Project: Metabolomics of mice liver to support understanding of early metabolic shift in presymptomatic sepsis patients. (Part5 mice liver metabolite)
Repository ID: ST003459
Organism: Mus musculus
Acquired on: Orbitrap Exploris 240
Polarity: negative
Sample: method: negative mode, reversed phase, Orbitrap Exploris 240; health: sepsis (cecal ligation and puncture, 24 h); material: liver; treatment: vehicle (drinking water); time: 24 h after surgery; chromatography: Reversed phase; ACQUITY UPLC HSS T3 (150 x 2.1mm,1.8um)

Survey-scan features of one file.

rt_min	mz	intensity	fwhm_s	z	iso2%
2.63	309.989	1.6e5	4	-	-
2.63	292.871	1.3e5	4	-	-
2.63	227.960	1.2e5	4	-	-
2.63	208.910	1.1e5	4	-	-
2.63	262.015	1.1e5	4	-	-
2.63	256.894	1.0e5	4	-	-
2.63	244.963	1.0e5	4	-	-
2.63	290.010	7.6e4	4	-	-
2.63	220.936	7.6e4	4	-	-
2.63	347.963	6.6e4	4	-	-
2.63	312.911	6.5e4	4	-	-
2.63	381.943	5.8e4	3	-	-
2.63	244.004	5.7e4	4	-	-
2.63	260.934	5.4e4	4	-	-
2.63	256.963	5.2e4	4	-	-
2.63	348.888	5.1e4	4	-	-
2.63	330.916	4.9e4	4	-	-
2.63	311.883	4.8e4	3	-	-
2.63	548.825	3.9e4	4	-	-
2.63	270.962	3.9e4	4	-	-
2.64	257.819	7.9e4	50	-	-
2.64	373.890	6.4e4	5	-	-
2.64	253.909	5.7e4	4	-	-
2.64	255.906	3.4e4	4	-	-
2.66	157.872	1.7e5	7	-	-
2.66	221.842	1.4e5	94	-	-
2.66	136.863	1.3e5	7	-	-
2.66	187.861	4.8e4	7	-	-
2.66	183.848	4.1e4	7	-	-
2.67	170.082	3.4e4	4	-	-
2.71	258.182	2.1e5	5	1	-
2.72	197.808	1.1e5	42	-	-
2.72	195.811	1.0e5	39	-	-
2.72	230.843	6.6e4	30	-	-
2.72	157.863	5.2e4	39	-	-
2.74	144.923	2.3e5	3	-	-
2.74	173.926	2.2e5	3	-	-
2.74	209.834	2.1e5	41	-	-
2.74	119.908	1.6e5	3	-	-
2.74	85.947	1.4e5	4	-	-
